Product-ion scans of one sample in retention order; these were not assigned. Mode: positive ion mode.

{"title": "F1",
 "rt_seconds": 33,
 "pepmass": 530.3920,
 "mz": [59.0508,89.0581,101.0972,133.0872,143.1120,144.1022,145.1265,159.1341,177.1177,191.1223,203.1615,513.3727,521.8666,530.3871],
 "intensity": [13,68,17,26,14,20,34,28,38,16,48,200,52,999]}

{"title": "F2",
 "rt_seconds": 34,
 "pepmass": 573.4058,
 "mz": [89.0603,103.0780,133.0877,145.1225,159.1376,177.1107,278.7028,293.1989,300.7187,327.2248,393.1640,409.1580,409.1841,425.1195,425.1379,513.1505,513.1833,513.2020,524.8263,564.8871,564.9099,573.4092],
 "intensity": [48,37,15,34,32,42,32,43,44,34,50,108,13,13,59,43,100,29,58,15,38,999]}

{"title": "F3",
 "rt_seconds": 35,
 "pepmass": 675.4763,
 "mz": [89.0580,261.1074,289.1400,409.1640,410.1710,425.1352,437.1914,439.1931,453.1711,455.1685,457.1632,593.3574,666.9650,667.4066,675.4760],
 "intensity": [33,44,48,99,33,649,999,34,677,173,68,51,112,30,969]}

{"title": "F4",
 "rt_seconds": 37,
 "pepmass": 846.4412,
 "mz": [119.0861,135.0808,281.1395,415.2115,432.2386,846.4432],
 "intensity": [122,37,82,999,392,148]}

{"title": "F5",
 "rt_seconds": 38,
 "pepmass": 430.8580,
 "mz": [119.0874,119.1043,133.0680,135.0807,297.1317,297.1447,297.1644],
 "intensity": [335,84,999,357,331,331,132]}

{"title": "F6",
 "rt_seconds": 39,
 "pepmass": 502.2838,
 "mz": [88.0765,119.0847,281.1394,295.1218,415.2105,502.2796],
 "intensity": [242,82,14,30,343,999]}

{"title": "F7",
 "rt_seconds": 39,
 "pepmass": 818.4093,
 "mz": [119.0866,281.1402,387.1823,404.2079,415.2129,432.2383,818.4124],
 "intensity": [97,59,184,98,999,439,147]}

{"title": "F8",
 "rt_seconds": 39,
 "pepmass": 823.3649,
 "mz": [409.1590,437.1929,453.1675,823.3694],
 "intensity": [149,999,101,149]}

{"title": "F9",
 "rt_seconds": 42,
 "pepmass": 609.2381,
 "mz": [116.9685,195.0361,609.2422],
 "intensity": [89,999,336]}

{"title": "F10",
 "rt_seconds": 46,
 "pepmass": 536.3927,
 "mz": [87.0469,177.1145,314.7384,438.2025,451.1669,454.1691,476.1504,476.1674,519.1918,519.2188,519.2516,527.8809,536.3900],
 "intensity": [32,30,32,129,73,999,54,50,31,76,47,115,282]}

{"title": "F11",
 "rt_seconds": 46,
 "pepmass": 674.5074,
 "mz": [59.0508,89.0630,101.0972,117.0934,133.0857,145.1245,147.1024,159.1376,175.1310,203.1664,233.1736,261.2061,263.1828,283.1751,288.2919,375.3165,407.3117,415.2103,415.2548,432.2498,437.1850,438.1903,454.1700,459.2806,555.1852,614.1660,614.2055,657.4757,674.5051],
 "intensity": [6,8,7,16,10,13,10,31,23,8,28,6,6,6,17,12,13,31,11,22,17,14,18,19,6,19,7,123,999]}

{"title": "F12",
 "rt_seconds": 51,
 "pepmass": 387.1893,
 "mz": [83.0504,175.0165,228.0499,257.0559,258.0632,275.0674,313.1199,314.1228,331.1314,370.1850],
 "intensity": [94,183,78,49,51,49,248,640,394,999]}

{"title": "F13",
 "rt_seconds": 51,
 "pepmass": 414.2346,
 "mz": [83.0515,85.0299,91.0531,105.0677,107.0837,111.0436,113.0593,119.0860,133.0665,135.0813,199.1146,207.0988,217.1205,247.1381,261.1150,263.1275,294.0063,313.1179,369.1856,397.2005,414.2408],
 "intensity": [73,26,31,25,69,34,41,815,101,159,52,105,42,30,63,348,30,261,254,818,999]}

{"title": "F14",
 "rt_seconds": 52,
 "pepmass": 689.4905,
 "mz": [89.0632,133.0847,145.1234,147.0964,177.1105,191.1256,219.1647,221.1457,274.2733,275.2785,285.7104,290.2670,407.3100,415.2108,415.2338,416.2200,437.2051,439.1999,453.1664,460.2874,627.2603,629.1174,629.1953,672.5040,680.9814,689.4933],
 "intensity": [22,25,17,18,12,10,21,11,228,148,34,12,10,15,15,15,39,10,296,10,24,61,24,25,13,999]}

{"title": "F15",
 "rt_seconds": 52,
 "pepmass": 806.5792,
 "mz": [133.0833,145.1242,159.1386,173.1539,177.1148,203.1646,391.1685,392.1753,415.2102,437.1935,438.1959,789.5472,803.9925,806.5800],
 "intensity": [5,10,13,5,7,9,10,9,5,122,150,20,7,999]}

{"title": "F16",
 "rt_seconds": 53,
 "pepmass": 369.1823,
 "mz": [83.0495,175.0163,227.0485,257.0563,313.1232,369.1834],
 "intensity": [102,128,63,166,999,534]}

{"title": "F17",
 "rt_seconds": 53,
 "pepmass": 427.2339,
 "mz": [59.0624,89.0598,160.1416,232.9945,283.1773,284.1788,410.2812,410.3217,427.2371],
 "intensity": [398,14,18,13,36,19,18,127,999]}

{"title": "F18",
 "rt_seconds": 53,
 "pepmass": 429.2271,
 "mz": [59.0660,91.0595,117.0688,118.0788,119.0856,133.1004,313.1136,313.1312,369.1254,369.1811,369.2032,429.2209],
 "intensity": [223,82,93,47,676,604,323,171,124,752,62,999]}

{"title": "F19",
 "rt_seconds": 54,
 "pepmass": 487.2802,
 "mz": [59.0641,73.0790,293.2123,487.2795],
 "intensity": [101,18,27,999]}

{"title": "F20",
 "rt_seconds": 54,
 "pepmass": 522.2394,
 "mz": [260.9926,337.0258,393.0867,449.1490,505.2115,522.2380],
 "intensity": [64,118,405,999,47,121]}

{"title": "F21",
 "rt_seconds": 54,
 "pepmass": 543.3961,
 "mz": [89.0619,133.0841,159.1394,184.0735,189.1504,191.1268,195.0421,203.1648,235.1558,327.2094,328.2085,414.0670,437.1940,469.1072,470.1198,483.1698,487.1028,487.1697,526.1818,534.8867,543.3989],
 "intensity": [45,40,60,157,33,49,32,39,31,38,32,69,666,62,303,75,999,43,478,257,954]}

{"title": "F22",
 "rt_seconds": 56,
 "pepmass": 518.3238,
 "mz": [59.0622,85.0298,119.0862,129.0535,133.0634,135.0805,184.0718,187.1473,281.1411,297.1353,397.2033,415.2119,501.2855,518.3198],
 "intensity": [56,31,429,42,41,131,291,37,85,44,41,999,542,869]}

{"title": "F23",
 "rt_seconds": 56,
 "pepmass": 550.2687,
 "mz": [101.0972,203.1646,265.1122,277.2104,337.0257,393.0888,449.1465,473.1223,494.2047,505.2228,533.1494,533.2478,550.2678],
 "intensity": [12,12,23,19,105,152,330,10,221,32,88,46,999]}

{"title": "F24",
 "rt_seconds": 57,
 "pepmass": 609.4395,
 "mz": [89.0607,116.9668,195.0355,493.1087,600.9243,609.4387],
 "intensity": [28,74,812,29,112,999]}

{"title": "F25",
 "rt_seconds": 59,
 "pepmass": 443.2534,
 "mz": [59.0638,119.0878,120.0901,129.0593,133.0636,147.1163,244.9889,263.1294,264.1313,296.9661,305.2189,339.0036,389.3377,397.1922,398.2064,426.3195,443.2566],
 "intensity": [299,116,48,10,10,13,13,19,39,10,10,25,26,13,115,25,999]}

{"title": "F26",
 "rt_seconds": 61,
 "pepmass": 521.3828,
 "mz": [59.0522,103.0757,184.0787,195.0397,203.1613,218.1012,354.1896,447.1715,504.2410,512.8700,512.8888,521.3876],
 "intensity": [118,105,62,48,33,85,119,73,999,275,78,519]}

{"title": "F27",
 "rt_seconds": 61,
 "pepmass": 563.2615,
 "mz": [59.0613,116.9742,134.9750,195.0369,483.4019,557.3971,563.2664],
 "intensity": [114,11,23,73,33,47,999]}

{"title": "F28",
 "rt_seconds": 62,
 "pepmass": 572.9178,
 "mz": [59.0521,87.0857,89.0614,101.0952,103.0781,131.1070,133.0846,145.1217,147.0991,147.1071,159.1364,160.1408,189.1472,191.1276,204.1633,219.1592,230.2444,235.1743,245.0301,270.7109,271.2086,314.7359,322.2516,347.2981,387.7860,388.2892,415.2458,438.3361,513.1397,513.1701,526.4025,555.4045,555.4313,563.9136,564.4094,572.9185],
 "intensity": [35,18,47,13,39,47,45,19,25,10,44,12,17,23,13,23,32,10,20,15,10,11,11,12,19,19,58,13,59,36,65,49,37,15,241,999]}

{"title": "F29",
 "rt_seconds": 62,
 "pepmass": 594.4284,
 "mz": [59.0518,87.0807,89.0615,101.0945,103.0759,115.1122,119.0830,133.0879,145.1213,147.1008,159.1364,177.1086,189.1439,191.1264,195.0338,196.0349,196.0424,203.1639,249.1810,263.1857,281.1526,285.7125,381.2506,412.2926,421.3018,456.3172,467.1620,497.3326,577.2510,577.2839,585.8675,585.9215,586.4264,594.4330],
 "intensity": [21,14,26,10,11,22,12,23,43,18,39,10,13,14,30,14,11,34,9,11,26,16,9,25,9,16,67,23,8,113,11,156,33,999]}

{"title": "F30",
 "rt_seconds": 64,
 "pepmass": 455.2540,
 "mz": [59.0633,232.9840,240.1581,394.9980,395.2168,438.3495,455.2538],
 "intensity": [331,13,13,17,17,59,999]}

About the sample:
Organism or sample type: Homo sapiens
Sample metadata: method: positive mode; treatment: before aromatase inhibitor therapy; material: serum; clinical group: no significant arthralgia, stayed on therapy; time: baseline
Study: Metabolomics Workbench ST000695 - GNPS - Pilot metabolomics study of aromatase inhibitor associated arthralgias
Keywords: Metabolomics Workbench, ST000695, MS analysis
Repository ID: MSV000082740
